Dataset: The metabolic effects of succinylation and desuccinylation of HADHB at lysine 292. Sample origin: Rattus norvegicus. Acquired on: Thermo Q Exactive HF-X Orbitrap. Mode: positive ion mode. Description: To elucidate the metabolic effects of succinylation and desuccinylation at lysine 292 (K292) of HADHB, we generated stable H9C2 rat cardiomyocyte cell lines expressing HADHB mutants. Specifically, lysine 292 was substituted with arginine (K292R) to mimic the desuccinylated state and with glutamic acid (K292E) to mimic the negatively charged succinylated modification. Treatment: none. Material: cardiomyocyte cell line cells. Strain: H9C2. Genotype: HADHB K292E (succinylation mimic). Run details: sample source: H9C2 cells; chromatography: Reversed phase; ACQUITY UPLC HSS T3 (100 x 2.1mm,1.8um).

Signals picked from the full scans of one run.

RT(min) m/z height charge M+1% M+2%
0.76 112.8959 1.5e7 - - -
0.76 504.6291 1.3e7 - - -
0.76 486.6563 1.3e7 - - -
0.76 604.5699 1.2e7 - - -
0.77 104.1075 3.4e8 1 6 -
0.77 261.0874 9.1e7 1 8 4
0.77 271.9656 1.1e7 - - -
0.78 132.0772 1.3e8 1 5 -
0.78 154.0587 6.1e7 - - -
0.78 137.0712 5.5e7 - - -
0.78 406.1321 2.4e7 1 17 -
0.78 136.0484 2.2e7 - - -
0.78 192.0240 1.3e7 - - -
0.79 116.0707 2.4e7 - - -
0.79 138.0524 1.5e7 - - -
0.81 338.8251 2.5e7 - - -
0.81 336.8253 2.3e7 - - -
0.81 396.7844 2.0e7 - - -
0.81 162.0505 1.6e7 - - -
0.81 394.7861 1.6e7 - - -
0.81 282.8632 1.4e7 - - -
0.82 220.9090 1.1e8 1 3 63
0.82 278.8688 4.8e7 - - -
0.82 280.8642 4.2e7 - - -
0.82 420.8311 1.8e7 - - -
0.82 236.8837 1.8e7 - - -
0.82 478.7884 1.3e7 - - -
0.82 238.8811 1.3e7 - - -
0.82 246.9330 1.3e7 - - -
0.82 176.0658 1.1e7 - - -
0.83 104.9929 4.9e8 1 3 -
0.83 186.9958 1.7e8 1 4 -
0.83 244.9539 1.3e8 1 4 31
0.83 268.9979 7.4e7 1 7 -
0.83 162.9511 7.2e7 - - -
0.83 302.9117 3.4e7 - - -
0.83 146.0187 2.8e7 1 5 -
0.83 164.9474 2.4e7 - - -
0.83 304.9104 2.2e7 - - -
0.83 360.8725 2.0e7 - - -
0.83 326.9575 1.7e7 - - -
0.83 260.9286 1.6e7 - - -
0.83 418.8287 1.6e7 - - -
0.83 442.8758 1.5e7 - - -
0.83 384.9165 1.4e7 - - -
0.83 120.9663 1.3e7 - - -
0.84 135.0028 5.1e7 1 3 -
0.84 362.8692 1.7e7 - - -
0.86 454.7400 1.3e7 - - -
0.87 105.0426 5.3e7 1 5 -
0.87 121.9745 2.3e7 - - -
0.92 158.1655 2.6e7 1 10 -
0.93 84.0812 1.2e7 - - -
0.95 268.9979 1.3e8 1 8 -
0.95 185.1149 8.4e7 - - -
0.95 351.0026 2.8e7 - - -
0.95 326.9575 2.1e7 - - -
0.95 191.0408 2.1e7 - - -
0.95 227.1259 1.8e7 1 11 -
0.95 384.9166 1.5e7 - - -
0.95 408.9582 1.3e7 - - -
0.95 202.9698 1.1e7 - - -
0.97 146.1655 6.5e8 1 8 -
0.97 129.1387 1.9e8 1 7 -
0.97 261.0874 1.6e8 1 11 3
0.97 112.1126 1.2e8 1 7 -
0.97 203.2233 5.6e7 - - -
0.97 154.0587 4.9e7 - - -
0.97 169.0586 4.7e7 - - -
0.97 84.0812 4.0e7 1 6 -
0.97 110.0205 3.8e7 - - -
0.97 148.0038 3.4e7 - - -
0.97 206.0547 3.3e7 - - -
0.97 283.0700 3.1e7 1 9 -
0.97 343.1443 2.7e7 2 34 -
0.97 205.4384 2.7e7 3 30 -
0.97 168.1467 2.5e7 - - -
0.97 197.0005 2.4e7 - - -
0.97 215.2230 2.3e7 1 14 -
0.97 203.0523 2.1e7 - - -
0.97 169.9862 2.0e7 - - -
0.97 98.5126 1.8e7 - - -
0.97 406.1320 1.8e7 1 16 -
0.97 111.0208 1.8e7 - - -
0.97 89.1080 1.7e7 - - -
0.97 164.0293 1.6e7 - - -
0.97 200.7655 1.5e7 - - -
0.97 154.9907 1.4e7 - - -
0.97 89.5074 1.2e7 - - -
0.98 132.0772 5.5e8 1 5 2
0.98 116.0711 2.1e8 1 5 -
0.98 148.0607 1.2e8 - - -
0.98 239.1054 1.1e8 1 10 4
0.98 147.0765 8.2e7 - - -
0.98 265.1119 7.8e7 1 11 -
0.98 120.0658 6.8e7 - - -
0.98 130.0502 6.4e7 - - -
0.98 184.0730 5.3e7 - - -
0.98 114.0665 3.9e7 1 4 -
0.98 229.0993 3.2e7 3 30 -
0.98 90.0555 2.9e7 - - -
0.98 122.0714 2.5e7 - - -
0.98 102.1158 2.3e7 - - -
0.98 133.0595 2.1e7 - - -
0.98 144.0481 1.2e7 - - -
1.00 98.9845 2.5e8 - - -
1.00 83.0610 4.1e7 1 5 -
1.00 140.0110 3.1e7 - - -
1.04 88.0763 2.2e7 1 5 -
1.04 80.0500 1.2e7 1 7 -
1.08 204.1235 2.0e7 1 11 -
1.09 118.0866 1.3e8 1 5 -
1.11 162.0760 3.0e7 1 6 -
1.11 163.0394 2.1e7 - - -
1.11 217.0685 1.9e7 1 7 -
1.12 103.0393 4.4e7 - - -
1.12 262.9062 2.3e7 - - -
1.12 120.9663 1.6e7 - - -
1.12 382.8661 1.3e7 - - -
1.12 89.0714 1.3e7 - - -
1.12 89.0240 1.2e7 - - -
1.13 265.1120 4.9e7 - - -
1.13 175.0588 2.0e7 - - -
1.13 122.0715 1.4e7 - - -
1.13 84.0812 1.3e7 - - -
1.14 204.0628 3.3e7 - - -
1.14 203.2233 1.8e7 - - -
1.16 182.0812 9.1e8 1 9 1
1.16 153.0771 7.6e8 1 5 4
1.16 308.0904 3.0e8 1 13 4
1.16 150.0586 2.8e8 1 6 4
1.16 136.0621 2.0e8 1 5 -
1.16 136.0757 1.9e8 1 8 -
1.16 136.0510 1.2e8 1 4 4
1.16 348.0697 1.0e8 1 16 -
1.16 307.0825 8.5e7 2 26 -
1.16 148.0425 6.7e7 - - -
1.16 330.0737 5.3e7 1 11 -
1.16 664.1155 5.0e7 1 25 -
1.16 133.0316 4.9e7 - - -
1.16 119.0491 3.5e7 - - -
1.16 107.0721 3.5e7 - - -
1.16 613.1598 3.5e7 1 25 -
1.16 428.0367 3.3e7 1 9 -
1.16 147.0441 3.1e7 - - -
1.16 91.0549 2.9e7 - - -
1.16 124.0395 2.2e7 - - -
1.16 219.0409 2.0e7 - - -
1.16 104.0534 1.3e7 - - -
1.16 191.0480 1.2e7 - - -
1.16 635.1416 1.2e7 - - -
1.16 215.0163 1.1e7 - - -
1.16 450.0193 1.1e7 - - -
1.17 132.1018 2.9e9 1 7 -
1.17 86.0969 8.2e8 1 6 -
1.17 170.0612 6.4e8 1 9 -
1.17 165.0547 1.4e8 1 9 -
1.17 123.0444 7.1e7 1 6 -
1.17 97.0455 3.5e7 1 7 -
1.17 95.0496 3.3e7 - - -
1.17 332.5631 1.5e7 2 31 -
1.17 133.0991 1.5e7 - - -
1.18 153.0344 8.6e8 1 9 1
1.18 125.0398 3.7e8 1 7 -
1.18 124.0554 2.0e7 - - -
1.18 194.0613 1.2e7 - - -
1.22 139.1461 2.4e9 1 7 -
1.22 93.1408 6.4e8 1 5 -
1.22 138.1395 4.1e7 - - -
1.22 262.9064 1.5e7 - - -
1.22 154.0840 1.4e7 - - -
1.22 161.1274 1.2e7 - - -
1.25 218.1385 2.6e7 1 12 -
1.28 83.0610 5.3e7 - - -
1.29 307.0826 6.8e7 2 22 -
1.32 182.0812 1.4e8 - - -
1.32 83.0610 7.1e7 - - -
1.32 136.0757 2.6e7 - - -
1.32 123.0446 1.3e7 - - -
1.37 123.0554 1.1e8 1 5 -
1.37 192.7886 1.9e7 3 41 -
1.37 226.1229 1.5e7 - - -
1.38 226.6291 4.3e7 1 4 -
1.38 176.0376 1.6e7 1 7 -
1.38 227.1263 1.2e7 1 9 -
1.39 84.0812 1.4e7 - - -
1.42 140.0109 1.6e7 - - -
1.44 173.0786 3.5e7 1 8 -
1.48 149.0234 2.9e7 - - -
1.48 279.1590 1.7e7 1 19 -
1.49 367.1498 3.3e7 1 19 4
1.49 205.0644 3.0e7 1 7 5
1.52 83.0610 8.2e7 - - -
1.53 268.1048 3.9e8 1 12 1
1.53 136.0620 6.3e7 1 5 -
1.58 84.0812 1.5e7 - - -
1.68 84.0812 1.5e7 - - -
1.70 85.0892 1.5e7 - - -
1.72 197.0006 4.0e7 - - -
1.72 88.0763 1.8e7 - - -
